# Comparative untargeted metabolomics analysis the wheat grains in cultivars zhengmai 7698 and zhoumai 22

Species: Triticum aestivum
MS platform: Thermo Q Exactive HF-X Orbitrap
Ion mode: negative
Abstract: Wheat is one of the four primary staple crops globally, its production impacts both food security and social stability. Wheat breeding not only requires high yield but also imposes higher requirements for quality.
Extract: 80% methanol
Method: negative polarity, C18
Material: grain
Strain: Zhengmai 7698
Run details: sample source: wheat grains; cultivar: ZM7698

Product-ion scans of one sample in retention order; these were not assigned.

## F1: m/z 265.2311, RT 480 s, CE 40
<mzs>96.9589</mzs>
<intensities>100</intensities>

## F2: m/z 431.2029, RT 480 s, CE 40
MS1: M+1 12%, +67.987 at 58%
<mzs>112.9843 130.9840 158.9780 214.9230 214.9484 226.9657 282.9985 295.2277 301.0074 363.2154</mzs>
<intensities>70 34 82 79 27 49 19 45 18 100</intensities>

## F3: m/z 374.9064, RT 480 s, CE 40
<mzs>81.0338 102.9556 112.9847 122.0373 170.9449 238.9306 300.9668 301.0086 333.3159 359.0165</mzs>
<intensities>8 100 23 10 10 21 10 21 33 7</intensities>

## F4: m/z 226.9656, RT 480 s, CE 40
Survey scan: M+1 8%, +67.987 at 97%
<mzs>70.9982 86.9925 102.9877 114.9874 130.9826 142.9920 158.9778 163.0003 178.9924 206.9901</mzs>
<intensities>5 11 12 16 75 10 100 9 10 7</intensities>

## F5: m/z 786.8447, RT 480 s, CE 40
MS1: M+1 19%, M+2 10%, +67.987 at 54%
<mzs>300.9697 301.0066 406.7729 621.8617 631.6712</mzs>
<intensities>84 100 46 45 49</intensities>

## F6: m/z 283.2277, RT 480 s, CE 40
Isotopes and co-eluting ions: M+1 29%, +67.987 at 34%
<mzs>166.9922 194.9879 202.9942 214.9957 216.9922 222.9824 242.9883 262.9984 265.2201 283.2283</mzs>
<intensities>4 5 4 7 8 4 5 10 4 100</intensities>

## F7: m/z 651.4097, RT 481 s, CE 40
<mzs>81.0902 102.0345 111.1499 174.9568 175.9427 222.7933 300.9664 301.0079</mzs>
<intensities>28 30 27 57 30 30 64 100</intensities>

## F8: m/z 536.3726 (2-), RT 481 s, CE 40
<mzs>112.9852 213.5296 213.5699 213.6055 221.6227 221.6445 265.1480 300.9972 339.3269 536.3730</mzs>
<intensities>15 12 50 13 14 15 9 23 100 71</intensities>

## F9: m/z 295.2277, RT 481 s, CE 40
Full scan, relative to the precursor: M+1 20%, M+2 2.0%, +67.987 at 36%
<mzs>114.9887 130.9827 158.9778 171.1019 195.1388 216.2146 226.9688 277.2173 295.2278</mzs>
<intensities>1 5 7 19 3 3 1 29 100</intensities>

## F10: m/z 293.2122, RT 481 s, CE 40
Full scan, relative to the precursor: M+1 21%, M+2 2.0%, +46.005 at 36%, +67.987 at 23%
<mzs>89.0232 96.9590 113.0973 125.0975 157.0110 183.1411 185.1179 272.9992 275.2020 293.2121</mzs>
<intensities>8 12 2 2 6 2 5 3 4 100</intensities>

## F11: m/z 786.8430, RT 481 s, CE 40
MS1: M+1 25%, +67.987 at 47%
<mzs>245.1615 300.9682 301.0104 348.1559 649.2509 656.6168</mzs>
<intensities>30 95 100 31 32 37</intensities>

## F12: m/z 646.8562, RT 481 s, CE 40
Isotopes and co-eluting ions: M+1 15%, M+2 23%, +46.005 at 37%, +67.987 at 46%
<mzs>81.0323 193.9081 300.9717 301.0130 306.0884 319.6658 345.6685</mzs>
<intensities>37 35 81 100 35 34 40</intensities>

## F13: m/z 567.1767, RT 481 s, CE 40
<mzs>112.9845 114.9890 158.9777 180.9750 226.9678 294.9565 295.2314 299.0981 300.9972 363.2215</mzs>
<intensities>100 15 64 14 33 20 20 13 30 43</intensities>

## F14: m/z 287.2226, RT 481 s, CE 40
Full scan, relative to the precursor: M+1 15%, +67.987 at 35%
<mzs>59.0130 183.1764 211.2088 216.9907 218.9863 226.9964 241.2179 247.0033 266.9903 287.2232</mzs>
<intensities>9 10 6 8 18 12 21 11 26 100</intensities>

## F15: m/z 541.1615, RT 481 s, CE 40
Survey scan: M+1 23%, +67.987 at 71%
<mzs>55.9427 84.9896 112.9859 126.0905 269.2144 300.9765 301.0184 337.2050</mzs>
<intensities>14 14 100 16 35 97 32 50</intensities>

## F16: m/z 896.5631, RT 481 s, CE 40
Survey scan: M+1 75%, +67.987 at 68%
<mzs>119.9150 213.7535 300.9935 350.2759 399.8999</mzs>
<intensities>6 100 29 6 5</intensities>

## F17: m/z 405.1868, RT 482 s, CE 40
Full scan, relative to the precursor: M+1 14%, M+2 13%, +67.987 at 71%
<mzs>112.9858 132.9793 213.9714 240.9913 268.9589 269.2121 301.0010 324.9966 337.2008 344.9941</mzs>
<intensities>24 12 100 8 7 52 27 8 47 7</intensities>

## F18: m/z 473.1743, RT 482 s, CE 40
<mzs>112.9859 181.9653 213.7745 213.8005 269.2162 300.9739 301.0148 337.2042</mzs>
<intensities>22 7 23 100 25 18 12 25</intensities>

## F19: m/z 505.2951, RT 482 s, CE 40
<mzs>123.0449 136.9315 146.9610 164.9267 174.9574 232.9175 242.9451 300.9682 301.0100 505.2975</mzs>
<intensities>17 15 17 66 35 19 16 22 23 100</intensities>

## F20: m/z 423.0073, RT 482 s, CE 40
<mzs>59.8923 62.8899 97.9398 121.1252 190.9904 218.9843 258.8832 300.9980 377.1700 402.9936</mzs>
<intensities>12 12 11 11 16 23 12 100 15 17</intensities>

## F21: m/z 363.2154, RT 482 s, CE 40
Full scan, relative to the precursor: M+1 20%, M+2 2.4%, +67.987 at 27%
<mzs>114.9875 130.9825 158.9777 171.1019 226.9660 277.2172 295.2278 300.9767 317.2101 363.2152</mzs>
<intensities>9 26 50 26 21 41 100 8 24 84</intensities>

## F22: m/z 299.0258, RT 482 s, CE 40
<mzs>94.9245 150.9889 185.0081 216.0967 237.2221 238.9949 278.9915 281.2121 282.9937 299.0281</mzs>
<intensities>9 16 12 25 57 16 43 100 33 67</intensities>

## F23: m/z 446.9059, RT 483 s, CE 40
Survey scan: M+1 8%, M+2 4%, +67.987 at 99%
<mzs>146.9602 174.9552 242.9431 310.9300</mzs>
<intensities>45 100 44 9</intensities>

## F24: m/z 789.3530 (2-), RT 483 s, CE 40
<mzs>109.9503 111.6105 124.7745 152.4047 213.4302 213.4561 300.9766 301.0177 1256.3170</mzs>
<intensities>6 6 6 6 100 30 25 13 7</intensities>

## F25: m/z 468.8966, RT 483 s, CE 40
<mzs>54.9303 96.9600 112.9855 248.9638 265.1480 300.9667 301.0083 333.1381 355.1803 364.3877</mzs>
<intensities>9 37 33 13 100 21 41 21 9 9</intensities>

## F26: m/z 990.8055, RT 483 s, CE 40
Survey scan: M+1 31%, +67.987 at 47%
<mzs>188.0292 234.2786 300.9771 301.0185 305.2166 327.3210 580.4566 710.7728 710.9045 752.2714</mzs>
<intensities>18 15 100 23 14 15 17 18 34 16</intensities>

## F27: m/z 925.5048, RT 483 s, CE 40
<mzs>68.8996 71.9575 163.8575 300.9509 301.0073 426.0800 613.6044 710.8485 755.5044</mzs>
<intensities>22 22 25 38 100 26 26 30 28</intensities>

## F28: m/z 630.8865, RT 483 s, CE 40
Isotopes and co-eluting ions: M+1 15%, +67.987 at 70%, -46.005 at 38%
<mzs>61.9526 217.1996 217.2250 246.1982 264.3311 300.9993 531.7258 581.4402</mzs>
<intensities>13 17 100 13 16 34 13 16</intensities>

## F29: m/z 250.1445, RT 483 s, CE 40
<mzs>112.9844 113.9879 181.9769 215.0942 215.1207 250.1447</mzs>
<intensities>71 70 6 13 19 100</intensities>

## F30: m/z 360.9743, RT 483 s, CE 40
<mzs>89.0232 96.9593 157.0110 252.9919 280.9868 293.1806 293.2165 300.9864 321.0020 340.9868</mzs>
<intensities>100 18 84 18 14 24 50 55 19 17</intensities>

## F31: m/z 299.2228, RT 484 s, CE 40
<mzs>150.9896 185.0080 237.2223 238.9960 266.9664 278.9889 279.0135 281.2115 282.9955 299.2226</mzs>
<intensities>10 7 29 9 8 12 6 38 16 100</intensities>

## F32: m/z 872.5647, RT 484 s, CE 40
<mzs>117.0413 161.8066 195.0474 240.1881 280.7359 298.8253 300.9920 506.8929 833.5741</mzs>
<intensities>27 31 29 37 29 34 100 30 31</intensities>

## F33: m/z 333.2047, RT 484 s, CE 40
<mzs>96.9589 112.9845 265.1479 300.9961 333.2049</mzs>
<intensities>50 8 100 8 52</intensities>

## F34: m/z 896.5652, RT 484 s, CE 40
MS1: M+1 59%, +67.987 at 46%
<mzs>300.9364 300.9963 515.9547 563.6553 710.2610 830.9663</mzs>
<intensities>28 100 27 29 34 28</intensities>

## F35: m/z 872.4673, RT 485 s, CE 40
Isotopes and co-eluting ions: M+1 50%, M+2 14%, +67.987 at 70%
<mzs>156.1561 213.8060 213.8321 300.9978 301.3482 319.1917 333.9525 386.0110 567.3021 789.8807</mzs>
<intensities>9 100 56 42 10 10 10 9 10 10</intensities>

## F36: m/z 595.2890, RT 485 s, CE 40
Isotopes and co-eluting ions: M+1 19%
<mzs>78.9582 138.8429 152.9964 279.2358 300.9710 301.0085 337.9702 364.0287 595.2901</mzs>
<intensities>26 14 55 64 32 32 15 19 100</intensities>

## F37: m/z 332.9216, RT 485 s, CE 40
<mzs>96.9590 112.9846 215.8634 265.1480 265.2209 285.1870</mzs>
<intensities>50 9 14 100 7 5</intensities>

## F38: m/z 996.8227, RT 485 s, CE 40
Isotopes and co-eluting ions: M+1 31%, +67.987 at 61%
<mzs>111.0234 124.1235 161.8820 300.9819 301.0353 485.2975 486.0911 710.8270 815.8712</mzs>
<intensities>22 21 23 100 28 23 24 26 24</intensities>

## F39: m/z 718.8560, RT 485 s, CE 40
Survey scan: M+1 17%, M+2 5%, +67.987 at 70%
<mzs>52.8987 186.9611 217.0174 217.0448 301.0038</mzs>
<intensities>24 26 85 100 38</intensities>

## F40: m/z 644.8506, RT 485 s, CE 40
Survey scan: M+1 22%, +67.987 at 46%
<mzs>159.0206 190.8394 214.2435 214.9623 300.9885 485.9987</mzs>
<intensities>6 8 100 6 26 7</intensities>

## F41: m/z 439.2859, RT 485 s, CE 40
<mzs>121.8402 146.9619 166.9251 214.2121 214.2382 301.0064 309.2949 371.2972 395.3015 439.2850</mzs>
<intensities>4 5 8 13 48 8 4 14 11 100</intensities>

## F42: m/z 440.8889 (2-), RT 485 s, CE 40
<mzs>118.9662 146.9604 174.9554 189.0008 217.9585 301.0038 304.9147 310.0296 380.9919 570.2886</mzs>
<intensities>7 32 100 7 43 12 83 7 7 6</intensities>

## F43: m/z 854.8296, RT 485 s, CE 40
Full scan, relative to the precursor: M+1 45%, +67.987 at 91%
<mzs>63.9170 94.0245 118.0019 203.0098 216.2088 216.2352 217.0136 300.9929</mzs>
<intensities>20 18 16 18 72 100 20 62</intensities>

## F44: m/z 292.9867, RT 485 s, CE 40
<mzs>89.0232 96.9589 113.0975 157.0114 244.9870 249.2215 252.9911 272.9995 275.2043 292.9883</mzs>
<intensities>94 100 10 70 10 32 14 28 9 28</intensities>

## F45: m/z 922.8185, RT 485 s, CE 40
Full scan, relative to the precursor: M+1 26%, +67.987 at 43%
<mzs>195.8402 227.1593 300.9352 300.9992 692.9058</mzs>
<intensities>22 23 25 100 27</intensities>

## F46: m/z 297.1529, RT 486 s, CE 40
<mzs>149.0103 160.9751 183.0115 183.1385 184.0195 229.1842 256.9878 276.9928 279.2329 297.1533</mzs>
<intensities>2 5 24 17 9 3 4 2 8 100</intensities>

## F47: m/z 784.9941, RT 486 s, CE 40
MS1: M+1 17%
<mzs>293.0530 300.9796 370.6746 624.5000 668.7897</mzs>
<intensities>34 100 33 32 35</intensities>

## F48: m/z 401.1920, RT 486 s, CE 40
<mzs>96.9599 112.9845 265.1482 265.2194 285.1881 301.0042 333.2050 340.9889 360.9957</mzs>
<intensities>9 14 25 5 4 7 100 4 4</intensities>

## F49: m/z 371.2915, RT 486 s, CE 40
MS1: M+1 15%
<mzs>112.9859 138.9297 161.0939 166.9254 174.9571 223.0296 226.2199 300.9814 309.2949 371.2896</mzs>
<intensities>8 13 7 21 11 7 16 19 19 100</intensities>

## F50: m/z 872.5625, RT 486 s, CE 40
<mzs>112.9859 125.8790 300.9818 540.1255 710.2381</mzs>
<intensities>20 15 100 18 36</intensities>

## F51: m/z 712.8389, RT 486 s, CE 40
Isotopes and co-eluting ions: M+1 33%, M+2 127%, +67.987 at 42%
<mzs>80.9249 177.9523 300.9289 300.9919</mzs>
<intensities>28 33 28 100</intensities>

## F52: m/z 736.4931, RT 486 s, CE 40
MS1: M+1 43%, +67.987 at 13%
<mzs>78.9578 96.9685 152.9949 277.2170 279.2328 301.0021 736.4935</mzs>
<intensities>56 5 55 51 100 13 53</intensities>

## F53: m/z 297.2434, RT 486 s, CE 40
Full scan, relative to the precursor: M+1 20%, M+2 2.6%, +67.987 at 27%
<mzs>160.9779 169.1232 183.0115 183.1384 184.0190 228.9922 256.9882 276.9947 279.2328 297.2433</mzs>
<intensities>2 2 10 18 5 2 2 1 8 100</intensities>

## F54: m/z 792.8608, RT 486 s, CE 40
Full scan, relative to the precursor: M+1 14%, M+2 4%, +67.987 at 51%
<mzs>66.9295 117.1391 159.0504 300.9840 337.6672 395.9197 601.2980 751.7617</mzs>
<intensities>17 20 19 100 24 19 20 22</intensities>

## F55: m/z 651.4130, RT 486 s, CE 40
<mzs>56.0215 174.9564 190.0224 215.8862 242.9468 259.8545 272.0693 300.9938 378.9318 620.7173</mzs>
<intensities>9 27 11 100 15 11 12 34 10 10</intensities>

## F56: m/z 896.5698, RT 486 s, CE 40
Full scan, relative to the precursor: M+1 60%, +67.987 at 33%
<mzs>70.0809 78.1028 89.9611 104.8482 170.1317 172.0474 205.9511 300.9910 710.7527 710.8862</mzs>
<intensities>10 10 11 10 9 12 10 100 21 22</intensities>

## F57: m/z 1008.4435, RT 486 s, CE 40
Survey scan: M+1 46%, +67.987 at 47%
<mzs>87.9492 213.7568 300.9873 798.5836 924.4420</mzs>
<intensities>5 100 29 6 7</intensities>

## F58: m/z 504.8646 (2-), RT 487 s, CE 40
<mzs>146.9617 164.9263 174.9549 213.7143 213.7534 221.6163 232.9160 279.2367 300.9052 301.0085</mzs>
<intensities>31 100 57 40 75 22 29 53 33 23</intensities>

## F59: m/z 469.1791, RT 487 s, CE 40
<mzs>96.9594 112.9845 248.9634 265.1482 300.9750 301.0163 333.1387 333.2047 401.1976 457.9214</mzs>
<intensities>9 37 9 28 24 10 6 100 12 5</intensities>

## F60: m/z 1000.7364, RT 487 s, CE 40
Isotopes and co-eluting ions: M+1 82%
<mzs>78.9584 279.2326 300.9675 301.0099 304.7703 379.0024 496.7726 709.7827 709.9000 1000.7366</mzs>
<intensities>20 100 25 42 8 9 9 10 24 69</intensities>

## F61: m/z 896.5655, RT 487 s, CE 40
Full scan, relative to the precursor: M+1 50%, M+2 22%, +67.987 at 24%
<mzs>62.4450 71.2204 161.5172 187.0420 197.5885 213.5734 300.9940 383.6912</mzs>
<intensities>12 6 5 5 6 100 28 7</intensities>

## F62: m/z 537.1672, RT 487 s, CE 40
<mzs>112.9842 187.0972 248.9628 265.1514 300.9953 329.0539 333.1383 333.2050 401.1961 469.1843</mzs>
<intensities>53 9 22 30 56 8 20 100 25 9</intensities>

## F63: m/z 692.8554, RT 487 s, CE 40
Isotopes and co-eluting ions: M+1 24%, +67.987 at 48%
<mzs>58.8950 113.0298 154.0556 190.9170 268.9999 300.9758 301.0356 357.0092 542.2703</mzs>
<intensities>27 31 37 36 44 100 38 35 40</intensities>

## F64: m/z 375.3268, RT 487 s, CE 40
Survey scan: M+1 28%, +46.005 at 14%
<mzs>81.0335 102.9557 112.9855 122.0372 238.9343 301.0066 331.3366 333.3166 375.3268</mzs>
<intensities>2 4 1 1 1 1 1 7 100</intensities>

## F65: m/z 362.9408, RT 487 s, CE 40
<mzs>102.9882 114.9888 130.9824 158.9776 226.9660 277.2194 295.2277 300.9877 317.2111 345.2498</mzs>
<intensities>6 18 41 100 36 6 57 20 18 6</intensities>

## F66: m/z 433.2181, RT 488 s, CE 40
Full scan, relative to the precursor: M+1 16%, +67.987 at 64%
<mzs>112.9844 152.9954 160.9765 284.9763 297.1591 297.2435 300.9709 301.0140 365.2304 392.9911</mzs>
<intensities>79 27 28 26 23 84 74 63 100 23</intensities>

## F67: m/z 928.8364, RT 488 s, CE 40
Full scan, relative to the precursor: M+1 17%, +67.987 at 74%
<mzs>71.9850 213.7765 300.1884 300.9731 301.0126 481.8985 530.0468 710.2108</mzs>
<intensities>5 100 6 14 10 6 6 6</intensities>

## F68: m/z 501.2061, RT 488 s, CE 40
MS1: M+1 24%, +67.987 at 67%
<mzs>102.9570 112.9845 224.2177 261.0149 297.2469 300.9824 365.2360 481.0352</mzs>
<intensities>14 66 11 13 42 100 38 12</intensities>

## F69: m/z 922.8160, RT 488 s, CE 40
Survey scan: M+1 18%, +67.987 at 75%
<mzs>114.8393 300.9843 666.2412 886.9373</mzs>
<intensities>33 100 29 38</intensities>

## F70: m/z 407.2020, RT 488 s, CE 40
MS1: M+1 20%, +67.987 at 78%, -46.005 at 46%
<mzs>78.8759 80.9367 112.9844 188.0286 263.1406 271.2277 300.9919 326.9857 339.2161 387.0063</mzs>
<intensities>7 7 51 7 8 92 16 9 100 10</intensities>

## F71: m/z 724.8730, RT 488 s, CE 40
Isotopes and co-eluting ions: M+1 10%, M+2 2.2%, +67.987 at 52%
<mzs>91.0184 110.1123 112.9854 300.9606 301.0020 710.6912 710.8167</mzs>
<intensities>19 21 22 40 100 21 36</intensities>

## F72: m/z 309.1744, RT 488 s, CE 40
<mzs>96.9589 104.9527 110.9760 112.9855 240.9359 240.9919 268.9856 288.9937 301.0009 309.1751</mzs>
<intensities>48 83 14 12 11 10 8 12 32 100</intensities>

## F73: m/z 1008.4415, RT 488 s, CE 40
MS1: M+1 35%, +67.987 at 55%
<mzs>113.0684 191.9906 300.9648 301.0078 451.5527 851.1936</mzs>
<intensities>18 20 59 100 20 22</intensities>

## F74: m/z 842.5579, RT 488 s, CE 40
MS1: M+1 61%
<mzs>60.8913 138.8834 181.8344 214.0645 301.0011 330.8571 417.7673 431.4041 452.8196 710.0900</mzs>
<intensities>11 12 12 13 100 13 12 14 16 24</intensities>

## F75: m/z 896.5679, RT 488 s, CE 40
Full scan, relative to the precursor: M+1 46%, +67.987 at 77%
<mzs>94.9777 95.1060 143.9187 214.7894 214.8162 300.9814 301.0170 688.7480</mzs>
<intensities>14 13 16 100 95 53 21 16</intensities>

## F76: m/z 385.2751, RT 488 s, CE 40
<mzs>112.9845 180.9724 248.9606</mzs>
<intensities>100 16 14</intensities>

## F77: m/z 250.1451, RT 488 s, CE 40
<mzs>112.9843 113.9878 181.9778 217.2158 229.9954 250.1447</mzs>
<intensities>94 100 8 11 5 84</intensities>

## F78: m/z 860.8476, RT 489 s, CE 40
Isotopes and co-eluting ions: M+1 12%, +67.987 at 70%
<mzs>300.9742 301.0075 306.0908 351.7695 776.4590 800.2789</mzs>
<intensities>100 93 82 78 86 78</intensities>

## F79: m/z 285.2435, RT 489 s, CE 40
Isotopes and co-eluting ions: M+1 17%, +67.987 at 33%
<mzs>120.9612 148.9563 178.9941 216.9458 216.9918 239.2374 244.9872 264.9936 267.2330 285.2434</mzs>
<intensities>3 5 1 1 1 2 2 2 2 100</intensities>

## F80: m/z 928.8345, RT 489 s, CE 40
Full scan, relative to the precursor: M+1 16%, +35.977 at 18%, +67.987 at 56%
<mzs>213.8338 213.8586 235.9171 238.1422 300.9885 307.1806 512.4256 516.6876 641.3412 775.8880</mzs>
<intensities>13 100 9 6 31 7 7 7 7 6</intensities>

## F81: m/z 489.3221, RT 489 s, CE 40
<mzs>112.9853 120.9619 148.9560 216.9453 284.9312 285.2476 300.9985 350.9163 353.2357 489.3223</mzs>
<intensities>17 21 90 23 43 24 35 12 20 100</intensities>

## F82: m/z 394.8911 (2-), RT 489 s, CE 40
<mzs>62.5400 78.9585 102.9475 146.9376 190.9280 258.9199 265.1497 300.9786 301.0214 710.1107</mzs>
<intensities>37 53 72 100 95 22 29 92 26 35</intensities>

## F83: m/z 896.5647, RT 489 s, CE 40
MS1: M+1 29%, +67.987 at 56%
<mzs>90.1280 249.0647 300.9857 400.0570 450.4485 462.3387</mzs>
<intensities>39 39 100 40 38 37</intensities>

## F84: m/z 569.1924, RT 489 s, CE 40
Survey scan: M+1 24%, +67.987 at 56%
<mzs>112.9844 158.8417 180.9737 247.1795 297.2469 300.9942 351.2033 365.2332 374.7442 543.2328</mzs>
<intensities>100 20 21 24 36 48 22 36 22 26</intensities>

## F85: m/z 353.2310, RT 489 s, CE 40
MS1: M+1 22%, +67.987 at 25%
<mzs>96.9597 120.9619 148.9563 216.9442 285.2091 285.2431 301.0070 353.2346</mzs>
<intensities>4 7 18 11 7 100 9 41</intensities>

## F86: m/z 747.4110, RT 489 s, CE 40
<mzs>59.0131 112.9855 221.1213 256.2385 280.2402 300.9828 390.4111 495.2809 632.8979 710.1511</mzs>
<intensities>22 16 66 22 35 100 16 20 17 31</intensities>

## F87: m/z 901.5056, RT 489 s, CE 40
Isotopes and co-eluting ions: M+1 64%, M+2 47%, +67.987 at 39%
<mzs>84.0991 90.0628 142.1229 158.9241 300.9868</mzs>
<intensities>18 15 20 24 100</intensities>

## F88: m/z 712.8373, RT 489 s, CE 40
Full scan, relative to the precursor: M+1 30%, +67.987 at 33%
<mzs>62.3764 150.7061 217.2187 273.4582 300.9951</mzs>
<intensities>19 12 100 12 25</intensities>

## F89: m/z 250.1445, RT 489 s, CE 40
<mzs>112.9845 113.9879 181.9757 217.2012 217.2066 250.1445</mzs>
<intensities>96 100 4 7 7 69</intensities>

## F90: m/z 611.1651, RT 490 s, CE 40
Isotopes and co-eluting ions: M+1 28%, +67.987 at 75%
<mzs>112.9854 271.2326 301.0013 361.9561</mzs>
<intensities>52 21 100 17</intensities>

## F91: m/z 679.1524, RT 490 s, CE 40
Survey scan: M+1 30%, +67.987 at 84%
<mzs>112.9855 193.1080 209.9748 214.2295 214.2559 269.8667 300.9892</mzs>
<intensities>37 12 13 100 89 12 53</intensities>

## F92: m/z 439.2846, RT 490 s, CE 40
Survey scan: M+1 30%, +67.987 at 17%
<mzs>151.8089 166.9232 170.0691 174.9563 215.1701 215.1953 300.9757 395.2965 398.9959 439.2855</mzs>
<intensities>6 10 7 7 15 58 12 9 7 100</intensities>

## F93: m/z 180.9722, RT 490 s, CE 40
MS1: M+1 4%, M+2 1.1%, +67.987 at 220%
<mzs>112.9845</mzs>
<intensities>100</intensities>

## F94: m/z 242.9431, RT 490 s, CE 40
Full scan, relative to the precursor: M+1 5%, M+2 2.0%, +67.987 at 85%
<mzs>118.9652 146.9602 174.9554</mzs>
<intensities>14 71 100</intensities>

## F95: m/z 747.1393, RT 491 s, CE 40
<mzs>78.9585 152.9968 221.1209 255.2327 256.2398 279.2331 280.2365 463.5479 587.3131 636.5734</mzs>
<intensities>31 25 34 57 33 100 75 10 10 11</intensities>

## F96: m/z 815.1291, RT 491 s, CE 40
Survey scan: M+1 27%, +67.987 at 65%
<mzs>84.9229 301.0009 425.8818 519.2174 526.4556 633.2195 662.5938 709.7664 709.8812 767.1437</mzs>
<intensities>13 100 11 13 13 12 13 20 19 14</intensities>

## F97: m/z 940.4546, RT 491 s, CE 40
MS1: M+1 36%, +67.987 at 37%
<mzs>88.1238 99.1064 300.9697 301.0113 301.9174 459.2790 722.8539</mzs>
<intensities>27 36 53 100 32 34 32</intensities>

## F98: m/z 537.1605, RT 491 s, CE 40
<mzs>112.9845 146.9615 174.9572 248.9624 265.1502 300.9848 333.2081 355.1794 401.1946 423.1712</mzs>
<intensities>100 38 66 35 28 51 27 92 52 21</intensities>

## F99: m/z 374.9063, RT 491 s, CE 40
<mzs>81.0333 102.9557 112.9853 122.0375 217.8898 217.9160 238.9345 300.9842 331.3420 333.3164</mzs>
<intensities>29 71 13 17 16 10 13 11 15 100</intensities>

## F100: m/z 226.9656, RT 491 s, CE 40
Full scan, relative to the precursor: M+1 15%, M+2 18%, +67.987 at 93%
<mzs>86.9935 102.9875 114.9876 130.9826 142.9935 158.9776 178.9942 206.9899 210.9731 214.9569</mzs>
<intensities>6 10 18 73 8 100 8 7 11 26</intensities>
